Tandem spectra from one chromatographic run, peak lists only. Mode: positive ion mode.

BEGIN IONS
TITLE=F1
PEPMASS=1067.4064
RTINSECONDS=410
158.969 99
313.181 86
331.820 79
393.124 138
440.837 90
493.160 90
507.840 88
537.390 147
538.102 83
538.391 165
552.417 101
553.370 999
554.372 235
554.463 210
555.129 83
555.371 138
556.997 79
820.986 104
END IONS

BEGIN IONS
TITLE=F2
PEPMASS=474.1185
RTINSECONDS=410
151.079 537
165.123 487
172.116 475
174.126 512
175.118 600
189.156 549
193.121 549
201.866 475
202.119 612
203.127 500
238.142 587
242.102 987
273.089 500
282.018 524
303.149 500
362.154 999
413.920 574
472.337 637
END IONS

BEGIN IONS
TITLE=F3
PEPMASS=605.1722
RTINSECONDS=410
294.842 262
297.112 155
369.207 141
371.160 340
385.185 155
389.152 150
410.872 233
419.270 155
429.190 155
469.206 170
502.258 170
531.434 184
537.397 999
537.969 238
538.384 480
538.424 145
539.378 165
547.353 228
END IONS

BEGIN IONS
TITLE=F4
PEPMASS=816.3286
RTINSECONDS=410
98.011 150
107.968 246
136.935 232
252.869 198
288.752 193
305.169 179
313.789 135
368.217 164
385.166 376
527.921 159
535.497 179
537.390 999
537.513 154
538.397 333
539.393 294
542.475 188
757.251 150
812.555 145
END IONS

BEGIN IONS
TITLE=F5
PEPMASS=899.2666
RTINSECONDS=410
247.004 464
352.893 353
358.162 474
366.699 454
370.899 363
384.182 454
385.176 999
385.267 515
386.185 706
387.168 363
390.276 525
404.779 383
475.292 444
498.016 383
537.395 989
538.396 827
539.388 414
540.396 444
END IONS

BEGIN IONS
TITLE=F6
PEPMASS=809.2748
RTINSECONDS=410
184.891 265
226.943 367
289.064 367
293.159 312
295.136 336
297.204 359
311.042 359
330.296 289
360.747 289
389.298 312
537.399 999
538.392 500
540.812 265
575.953 265
685.906 328
707.173 367
761.266 265
806.418 265
END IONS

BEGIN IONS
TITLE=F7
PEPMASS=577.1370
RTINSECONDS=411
142.936 318
168.938 345
170.938 436
180.931 309
185.199 354
222.941 300
238.914 336
240.960 590
242.961 427
243.939 400
291.886 281
297.870 281
302.218 318
409.156 318
437.351 327
516.501 354
519.200 327
575.416 999
END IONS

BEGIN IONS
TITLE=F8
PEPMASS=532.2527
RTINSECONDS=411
105.000 744
143.022 829
144.966 914
161.028 914
163.121 744
181.837 850
188.926 914
234.993 999
236.233 850
246.133 723
251.138 999
254.013 850
256.165 850
340.362 766
371.148 787
401.761 808
458.908 744
530.394 935
END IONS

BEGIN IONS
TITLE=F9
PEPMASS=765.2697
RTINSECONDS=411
216.988 272
253.038 310
310.144 386
369.257 310
385.174 341
401.144 242
442.084 265
503.686 303
534.049 265
537.394 999
539.411 235
607.566 250
646.433 303
647.319 288
648.175 250
691.626 288
715.955 363
763.483 303
END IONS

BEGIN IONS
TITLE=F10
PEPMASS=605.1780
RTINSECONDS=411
159.927 300
234.191 227
246.017 381
293.163 345
332.819 300
339.096 354
364.115 372
369.198 563
396.779 263
401.148 427
457.298 381
463.285 281
522.853 245
537.394 300
538.398 572
539.393 999
545.353 490
603.423 318
END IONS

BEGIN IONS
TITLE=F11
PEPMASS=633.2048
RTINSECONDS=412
188.084 686
219.004 842
226.956 979
248.992 999
273.175 744
335.879 705
382.997 783
385.181 822
405.945 744
513.371 999
537.384 979
537.421 666
538.385 705
569.315 940
602.338 783
608.872 705
626.685 960
630.557 686
END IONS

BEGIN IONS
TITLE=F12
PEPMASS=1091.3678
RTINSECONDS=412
170.935 120
226.957 108
240.960 103
242.955 98
370.029 100
383.184 193
409.152 140
410.147 125
411.145 153
424.683 148
480.020 118
537.386 135
577.024 110
577.327 999
578.342 235
579.326 210
580.332 218
623.232 118
END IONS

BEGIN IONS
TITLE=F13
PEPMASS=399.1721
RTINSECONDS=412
128.955 692
134.986 692
144.954 999
154.054 980
157.095 461
162.981 596
208.141 846
211.034 500
283.267 942
296.275 846
311.298 654
320.962 596
368.847 807
376.926 615
381.666 769
382.763 480
392.911 730
397.393 961
END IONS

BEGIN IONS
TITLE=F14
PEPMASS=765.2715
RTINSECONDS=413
189.052 670
240.952 575
249.158 780
250.178 479
371.160 452
421.171 506
489.269 520
507.736 602
537.380 575
537.409 944
537.457 547
538.391 999
539.378 602
569.367 602
626.530 452
685.333 493
706.110 452
739.351 711
END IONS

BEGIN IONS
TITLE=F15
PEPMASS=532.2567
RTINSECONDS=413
140.814 451
142.843 440
142.981 387
143.016 999
144.018 505
144.966 548
145.959 387
175.962 398
223.140 419
357.183 398
363.261 408
366.199 483
385.177 440
403.179 408
458.363 387
487.365 398
488.222 548
488.992 419
END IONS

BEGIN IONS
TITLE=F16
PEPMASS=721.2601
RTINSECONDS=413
133.087 614
156.945 789
184.893 789
246.095 578
249.991 736
272.859 701
297.215 596
312.374 771
368.175 999
385.177 649
399.232 596
407.025 596
537.398 578
538.413 894
539.411 736
551.959 578
577.215 701
604.567 736
END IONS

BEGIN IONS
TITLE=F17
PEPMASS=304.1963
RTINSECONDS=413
121.964 242
159.947 287
171.125 191
176.115 309
212.239 999
213.240 198
214.826 118
232.109 220
END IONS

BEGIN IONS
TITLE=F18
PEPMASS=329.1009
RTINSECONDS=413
131.946 302
134.944 395
135.870 378
136.970 378
138.030 420
160.915 344
162.934 781
168.937 311
180.948 672
183.049 302
201.877 302
218.983 999
233.941 361
234.959 369
252.974 327
254.997 344
290.066 302
312.141 428
END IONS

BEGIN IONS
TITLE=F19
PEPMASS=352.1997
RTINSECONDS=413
95.091 842
109.100 450
119.087 999
129.031 783
131.088 881
207.209 744
209.190 685
221.757 509
321.137 685
332.103 666
END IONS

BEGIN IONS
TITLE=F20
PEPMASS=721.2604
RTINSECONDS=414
243.930 621
258.055 484
351.146 469
371.156 999
385.173 621
389.172 590
455.122 621
507.849 575
537.387 530
538.370 590
549.516 666
570.683 500
584.824 530
652.434 469
670.636 696
674.228 500
679.443 500
717.420 681
END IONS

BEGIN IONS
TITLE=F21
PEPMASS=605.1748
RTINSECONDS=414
98.003 225
128.955 181
211.080 241
265.973 181
282.072 220
326.110 214
355.054 187
403.251 132
414.892 209
498.327 170
516.999 170
537.392 999
538.325 269
538.389 527
539.393 198
540.393 154
541.127 126
603.398 170
END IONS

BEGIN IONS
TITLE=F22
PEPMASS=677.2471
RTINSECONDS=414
175.915 204
196.948 204
221.988 309
230.983 220
261.107 183
270.975 220
329.114 194
331.320 204
335.128 235
366.116 194
383.200 188
397.223 209
537.394 999
538.388 387
559.287 272
599.684 241
599.786 183
634.326 199
END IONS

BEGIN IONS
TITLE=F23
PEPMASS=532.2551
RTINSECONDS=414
105.003 962
108.861 481
115.019 432
128.986 629
143.017 851
161.029 999
176.076 654
190.126 531
205.117 407
216.976 419
219.111 691
229.141 666
234.987 567
245.132 592
279.727 469
385.173 432
429.273 629
530.426 518
END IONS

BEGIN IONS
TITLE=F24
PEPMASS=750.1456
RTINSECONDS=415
141.074 241
182.993 198
251.091 318
306.161 203
471.153 209
661.432 225
679.365 258
693.346 439
694.364 203
695.006 203
695.348 258
696.338 258
709.359 917
710.387 999
710.560 258
711.380 922
712.373 214
713.401 252
END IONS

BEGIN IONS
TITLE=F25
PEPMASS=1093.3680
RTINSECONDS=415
160.983 90
168.942 92
188.975 94
224.952 113
226.950 94
240.957 268
242.846 130
242.944 96
347.897 94
368.851 94
409.152 153
411.150 153
537.379 171
577.331 999
578.340 284
579.336 447
580.325 203
583.198 98
END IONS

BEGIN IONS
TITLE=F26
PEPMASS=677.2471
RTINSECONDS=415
240.023 312
247.199 266
248.214 279
381.951 253
386.186 260
393.851 389
410.103 260
414.374 383
481.261 253
482.247 285
537.393 999
537.481 273
538.400 396
539.399 266
545.433 285
579.346 260
649.408 337
677.241 292
END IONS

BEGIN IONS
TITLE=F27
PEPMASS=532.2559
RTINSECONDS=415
105.004 380
115.024 618
143.014 999
145.014 603
205.092 777
209.075 603
217.014 475
217.129 729
219.118 650
327.096 380
344.809 365
385.187 888
387.157 603
390.198 444
399.213 475
403.172 634
404.187 682
475.249 808
END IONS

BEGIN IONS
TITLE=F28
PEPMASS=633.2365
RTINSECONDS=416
133.966 803
141.072 696
161.898 803
205.939 875
233.041 749
265.970 678
291.880 732
329.115 660
334.229 767
382.036 999
436.224 678
437.234 821
438.235 660
474.833 803
535.347 749
538.386 749
613.749 749
631.038 732
END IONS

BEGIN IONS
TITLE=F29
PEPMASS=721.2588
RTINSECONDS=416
224.985 500
242.924 473
273.195 716
311.246 486
343.849 432
364.853 391
367.878 459
386.190 378
396.197 554
505.104 581
537.400 999
538.402 432
548.053 351
566.365 662
621.237 608
649.418 594
683.428 608
719.464 378
END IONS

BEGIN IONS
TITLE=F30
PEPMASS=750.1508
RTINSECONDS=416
135.000 172
192.157 175
261.030 146
317.031 146
371.214 162
388.203 159
390.875 156
409.156 165
471.175 210
537.398 213
693.343 220
694.351 245
696.361 156
708.939 156
709.377 999
710.375 267
711.393 420
712.383 255
END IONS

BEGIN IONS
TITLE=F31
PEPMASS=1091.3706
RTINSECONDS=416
240.958 328
241.970 125
242.956 197
329.129 125
359.780 128
371.149 115
409.147 156
410.167 182
412.158 118
439.156 120
520.790 151
576.246 131
577.331 999
578.338 343
579.330 674
580.330 136
679.246 120
691.061 120
END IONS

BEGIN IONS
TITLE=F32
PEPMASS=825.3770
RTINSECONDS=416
156.941 268
175.947 261
212.102 248
263.913 274
304.909 255
306.182 281
310.737 268
311.257 875
312.293 255
314.160 294
327.809 268
386.190 248
537.236 294
537.394 999
538.383 803
539.426 248
617.319 268
718.898 268
END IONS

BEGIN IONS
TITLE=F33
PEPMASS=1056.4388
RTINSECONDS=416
537.395 999
538.398 872
539.394 374
540.396 83
END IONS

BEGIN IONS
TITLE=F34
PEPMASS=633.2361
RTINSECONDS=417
201.932 710
213.014 653
249.973 787
287.159 653
301.140 653
325.134 691
334.186 768
335.770 615
346.797 845
404.276 922
425.504 903
438.254 979
448.785 960
488.852 615
521.317 653
537.392 999
537.426 749
631.528 730
END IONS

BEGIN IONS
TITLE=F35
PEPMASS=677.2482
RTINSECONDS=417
195.059 254
246.877 216
357.154 276
397.168 216
405.145 231
470.429 343
537.395 999
538.419 283
539.373 358
553.144 343
556.331 291
574.590 380
595.345 216
609.580 254
615.343 216
616.672 276
649.423 201
675.378 209
END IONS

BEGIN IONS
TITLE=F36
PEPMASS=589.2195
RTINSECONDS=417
158.090 999
180.116 964
185.877 788
211.199 719
241.104 806
274.876 911
289.180 578
318.166 578
353.313 771
368.825 719
385.169 841
386.187 806
393.216 578
394.207 719
408.943 666
535.702 666
569.007 736
586.533 596
END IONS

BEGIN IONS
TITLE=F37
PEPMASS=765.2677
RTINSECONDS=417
200.946 237
249.157 288
249.166 367
250.181 295
280.891 223
296.091 259
338.969 223
380.187 230
386.179 223
409.135 252
462.879 209
537.395 999
538.404 194
577.307 230
590.480 201
651.012 209
748.069 244
763.543 209
END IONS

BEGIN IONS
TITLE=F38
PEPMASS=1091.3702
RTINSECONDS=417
143.017 136
235.912 151
240.955 290
241.967 185
371.172 207
409.150 426
410.149 191
411.149 200
537.403 139
538.389 166
576.098 148
577.335 999
578.332 398
579.330 876
580.330 265
602.759 136
620.369 145
705.895 151
END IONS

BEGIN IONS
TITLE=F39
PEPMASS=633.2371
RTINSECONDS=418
158.954 919
159.944 979
208.960 759
226.948 999
232.893 939
233.224 819
329.107 939
386.782 959
403.180 819
420.870 899
437.240 739
438.252 899
500.249 879
507.410 859
566.143 839
602.701 759
631.353 839
631.572 719
END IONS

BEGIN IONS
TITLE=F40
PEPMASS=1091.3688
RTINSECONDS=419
240.961 634
241.952 136
242.956 279
242.986 156
273.199 163
371.174 183
372.162 139
409.148 508
410.151 209
411.140 498
537.392 259
556.787 139
571.726 156
577.335 999
578.334 398
579.341 521
580.335 209
772.782 169
END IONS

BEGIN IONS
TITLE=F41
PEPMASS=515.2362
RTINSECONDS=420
105.001 90
114.035 39
115.003 54
115.023 175
117.021 41
119.018 48
120.014 37
133.032 148
135.104 47
136.028 57
143.017 999
144.019 228
145.012 69
161.027 53
181.169 51
291.978 39
406.222 46
482.308 48
END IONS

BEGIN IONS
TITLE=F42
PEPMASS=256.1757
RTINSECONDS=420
102.088 581
116.113 890
125.834 999
130.121 817
148.942 563
159.115 418
171.941 381
186.181 744
186.200 290
196.105 418
211.109 599
214.209 454
END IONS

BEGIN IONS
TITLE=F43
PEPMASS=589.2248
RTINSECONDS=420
174.887 730
202.157 730
221.073 634
226.219 711
233.068 942
237.118 788
262.131 711
271.188 730
294.169 730
310.312 864
316.230 711
393.208 903
462.822 807
468.043 807
471.382 999
506.316 730
545.367 653
587.484 692
END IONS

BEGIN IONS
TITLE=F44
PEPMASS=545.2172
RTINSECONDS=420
207.117 451
218.995 494
221.985 451
231.004 473
238.247 462
250.974 494
325.865 484
329.113 408
329.277 419
349.178 999
350.191 462
351.194 408
418.813 473
470.328 419
476.799 430
488.807 473
489.445 516
543.389 516
END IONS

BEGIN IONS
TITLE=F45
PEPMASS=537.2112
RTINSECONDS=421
133.105 663
144.954 515
185.053 442
213.126 568
217.002 526
234.051 494
235.008 484
251.807 452
252.120 473
252.828 620
317.229 463
369.202 999
370.208 663
376.806 452
403.771 452
440.900 663
444.510 526
490.512 526
END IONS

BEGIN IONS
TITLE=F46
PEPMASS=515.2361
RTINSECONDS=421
105.001 190
107.095 54
115.023 442
116.025 62
116.096 50
122.017 56
133.032 163
134.037 115
142.955 50
143.017 999
144.020 225
145.009 97
161.025 239
182.902 78
301.226 65
357.191 56
394.238 53
404.199 56
END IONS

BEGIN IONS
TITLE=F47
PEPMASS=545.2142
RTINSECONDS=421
134.942 525
146.945 512
174.025 587
180.948 575
193.046 512
194.015 587
204.957 575
218.994 512
220.975 525
236.943 625
257.256 537
261.056 625
292.863 512
331.125 999
349.187 674
367.889 712
430.692 674
443.986 575
END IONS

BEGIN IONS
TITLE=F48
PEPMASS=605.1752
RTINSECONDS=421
102.975 173
212.122 200
230.998 186
231.955 173
282.259 227
385.166 200
424.806 241
441.176 177
443.852 173
444.984 182
448.290 173
485.302 182
537.394 999
538.394 740
539.384 204
544.364 182
546.376 204
569.338 227
END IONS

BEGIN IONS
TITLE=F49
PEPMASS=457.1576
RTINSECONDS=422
119.080 961
147.130 867
147.889 810
196.089 980
217.983 773
223.132 829
227.145 980
254.864 735
275.119 528
282.981 622
329.288 565
339.320 509
381.402 999
411.744 754
413.669 697
416.816 565
437.260 565
439.435 490
END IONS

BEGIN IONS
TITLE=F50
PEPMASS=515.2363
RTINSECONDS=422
101.007 66
105.001 95
107.002 65
108.082 58
115.021 427
116.025 59
125.130 59
133.035 120
143.017 999
143.057 67
144.020 160
145.019 124
145.105 78
161.026 105
162.030 100
273.189 64
309.150 64
329.216 59
END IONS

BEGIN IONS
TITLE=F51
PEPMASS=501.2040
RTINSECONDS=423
138.147 661
166.101 544
178.865 588
203.059 470
221.050 749
268.140 441
269.762 441
305.158 999
351.661 573
354.736 441
369.314 485
430.482 808
437.831 588
453.472 617
458.334 661
463.178 544
467.807 588
493.691 456
END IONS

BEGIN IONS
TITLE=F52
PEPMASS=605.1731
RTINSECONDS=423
128.957 231
131.054 274
191.069 317
216.098 244
241.119 213
262.944 231
385.178 262
427.230 189
453.824 244
523.523 225
537.395 999
538.394 432
539.394 384
541.383 207
602.285 256
602.354 225
603.346 219
603.392 195
END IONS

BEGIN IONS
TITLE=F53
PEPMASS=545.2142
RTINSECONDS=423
134.958 722
158.967 707
163.108 722
178.948 753
180.942 769
182.942 876
215.154 815
227.014 845
230.089 999
231.016 707
234.914 722
234.953 707
235.018 892
258.961 815
275.060 707
287.051 692
331.119 692
479.311 753
END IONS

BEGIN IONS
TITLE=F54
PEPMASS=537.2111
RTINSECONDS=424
102.068 736
179.849 625
221.109 625
280.120 694
326.923 791
344.860 652
369.138 833
369.204 999
370.209 957
371.356 680
380.746 625
385.176 777
389.074 666
389.385 708
417.109 666
455.131 666
509.919 694
526.743 708
END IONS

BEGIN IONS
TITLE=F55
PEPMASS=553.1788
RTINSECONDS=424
117.960 345
188.169 411
203.910 318
211.069 299
247.928 261
296.934 560
297.085 364
298.352 420
299.343 336
336.861 467
340.014 392
405.433 280
459.882 364
550.614 999
551.329 345
551.562 261
551.605 261
551.651 373
END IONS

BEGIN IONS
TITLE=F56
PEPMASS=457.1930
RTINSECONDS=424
125.877 929
128.001 953
227.160 953
241.858 465
261.127 558
292.274 813
309.171 697
316.932 999
318.383 813
375.243 744
384.819 906
452.743 674
453.977 372
454.119 116
END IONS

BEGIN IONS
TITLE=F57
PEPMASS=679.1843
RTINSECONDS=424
108.055 394
163.121 302
219.189 331
219.944 288
252.962 296
268.818 296
303.139 316
353.268 352
381.900 366
409.237 359
502.950 394
508.056 464
527.127 338
537.395 999
538.394 464
541.230 309
594.840 331
677.476 380
END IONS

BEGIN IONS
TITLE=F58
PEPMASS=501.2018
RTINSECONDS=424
107.045 711
108.092 922
125.973 672
137.059 749
163.147 826
169.041 711
179.036 845
195.062 788
196.064 691
197.077 768
234.874 653
305.142 999
373.272 865
405.713 730
421.181 442
480.173 711
492.352 576
501.202 845
END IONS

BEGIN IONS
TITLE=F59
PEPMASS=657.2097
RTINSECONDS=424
147.082 157
149.061 256
149.170 132
161.080 108
163.112 466
164.117 264
205.126 106
219.174 295
267.120 999
268.125 175
285.879 112
323.184 726
325.173 120
415.174 267
416.173 146
471.234 307
527.309 228
555.374 116
END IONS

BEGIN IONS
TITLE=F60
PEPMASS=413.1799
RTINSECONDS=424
184.093 749
216.918 732
217.110 624
225.839 660
236.977 660
241.128 500
253.782 89
269.177 428
272.840 196
294.087 821
297.222 375
356.304 660
370.361 89
377.042 607
380.121 999
END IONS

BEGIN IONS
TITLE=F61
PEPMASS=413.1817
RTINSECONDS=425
114.949 446
165.054 530
179.846 481
217.111 999
222.962 145
246.161 253
257.726 542
263.225 638
266.048 397
292.251 518
357.741 313
371.164 301
372.158 325
373.372 385
394.238 446
394.780 325
END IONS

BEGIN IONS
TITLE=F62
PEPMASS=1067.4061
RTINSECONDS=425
150.176 104
286.950 128
352.886 143
358.871 112
471.154 107
537.399 261
547.690 107
551.254 143
552.376 151
553.276 162
553.366 999
554.371 373
555.278 214
555.380 370
556.268 110
556.302 110
578.331 104
706.772 123
END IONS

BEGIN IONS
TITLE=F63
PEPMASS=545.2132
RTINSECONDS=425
158.982 907
171.065 584
174.932 615
178.948 753
186.947 645
202.959 707
210.985 722
218.999 753
227.070 599
251.009 661
252.961 737
261.059 692
304.145 907
329.095 999
431.209 661
448.299 645
501.955 692
542.226 707
END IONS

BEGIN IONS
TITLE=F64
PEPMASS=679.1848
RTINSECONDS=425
147.116 511
215.069 386
217.006 443
231.056 522
246.133 454
301.198 477
311.282 431
509.155 397
537.385 999
538.388 795
539.404 556
545.349 420
581.984 443
594.427 409
606.277 409
626.372 420
673.774 465
677.465 454
END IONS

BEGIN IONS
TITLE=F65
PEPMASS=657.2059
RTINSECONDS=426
121.074 429
163.120 405
164.117 405
185.129 380
195.918 347
201.132 355
203.147 438
212.987 355
219.184 801
220.184 355
234.998 462
240.925 396
267.119 999
323.189 371
345.186 347
415.183 347
498.252 487
564.345 396
END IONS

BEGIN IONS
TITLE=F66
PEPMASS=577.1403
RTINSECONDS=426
131.084 484
168.937 484
214.159 484
222.955 590
240.957 832
242.957 999
243.964 530
267.127 636
347.126 666
404.191 605
409.140 666
410.127 515
411.127 530
414.050 500
417.296 560
421.233 545
539.236 560
575.409 908
END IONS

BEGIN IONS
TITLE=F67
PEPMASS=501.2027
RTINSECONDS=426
122.033 475
123.117 444
137.028 682
151.839 475
193.248 666
196.072 412
199.169 428
302.789 254
303.670 190
325.209 571
457.337 396
461.150 492
463.200 428
468.798 999
481.514 333
486.465 904
488.803 666
499.344 396
END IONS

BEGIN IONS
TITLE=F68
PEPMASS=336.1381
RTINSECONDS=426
109.104 354
110.064 238
110.096 106
111.084 106
115.943 106
124.079 113
150.092 379
152.113 113
154.123 116
164.106 106
193.032 113
194.083 178
195.090 342
224.128 999
225.130 231
261.249 104
305.087 109
328.801 134
END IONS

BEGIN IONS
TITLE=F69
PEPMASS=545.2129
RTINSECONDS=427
119.087 680
119.104 763
220.985 569
222.101 680
223.837 721
230.998 666
234.002 833
236.958 569
248.986 708
251.028 652
259.829 569
264.900 583
328.129 555
329.115 999
340.417 569
340.976 652
509.483 583
515.137 597
END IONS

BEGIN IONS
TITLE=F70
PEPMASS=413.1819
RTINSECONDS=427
95.087 744
142.986 829
164.181 999
174.096 574
183.166 213
219.021 893
227.058 701
231.128 106
348.681 978
365.195 957
410.373 553
END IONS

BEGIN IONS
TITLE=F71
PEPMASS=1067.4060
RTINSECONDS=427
184.877 46
393.910 49
419.187 59
442.247 44
524.101 42
537.391 47
539.403 58
551.352 47
551.401 52
553.067 48
553.139 47
553.256 999
553.367 183
554.263 515
554.369 112
555.261 111
555.360 50
556.353 70
END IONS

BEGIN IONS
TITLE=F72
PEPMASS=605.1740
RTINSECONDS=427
128.959 174
140.076 221
155.064 198
176.081 189
232.968 231
259.775 184
298.235 236
331.205 160
353.320 170
422.799 221
439.982 259
463.144 198
537.394 999
538.396 843
538.441 165
539.403 339
576.016 189
603.373 170
END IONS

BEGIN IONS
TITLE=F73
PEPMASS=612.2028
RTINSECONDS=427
144.916 934
174.151 934
182.934 760
185.937 890
198.976 999
239.086 955
239.098 869
281.100 912
284.259 869
312.286 869
340.884 760
375.895 804
385.182 977
401.009 869
532.275 825
545.851 977
597.551 782
610.401 804
END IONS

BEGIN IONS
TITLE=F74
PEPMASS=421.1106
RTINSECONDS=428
105.075 661
125.054 676
136.940 852
141.020 793
144.959 734
153.054 999
179.115 470
182.119 544
189.000 676
249.121 588
253.006 720
305.197 646
309.146 500
310.131 603
321.150 558
361.231 646
376.316 485
419.265 514
END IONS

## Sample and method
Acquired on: maXis
Study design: Spectral library of NIH Natural Product Library compounds, each acquired as a single pure compound at 10 µM in methanol by LC-MS/MS. There is no biological comparison; the runs serve as reference spectra.
Sample: material: natural product library compound MLS001141399; run type: standard; method: Bruker maXis qTOF, positive ESI, C18 reversed phase LC-MS/MS
Data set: NIH Natural Products Library
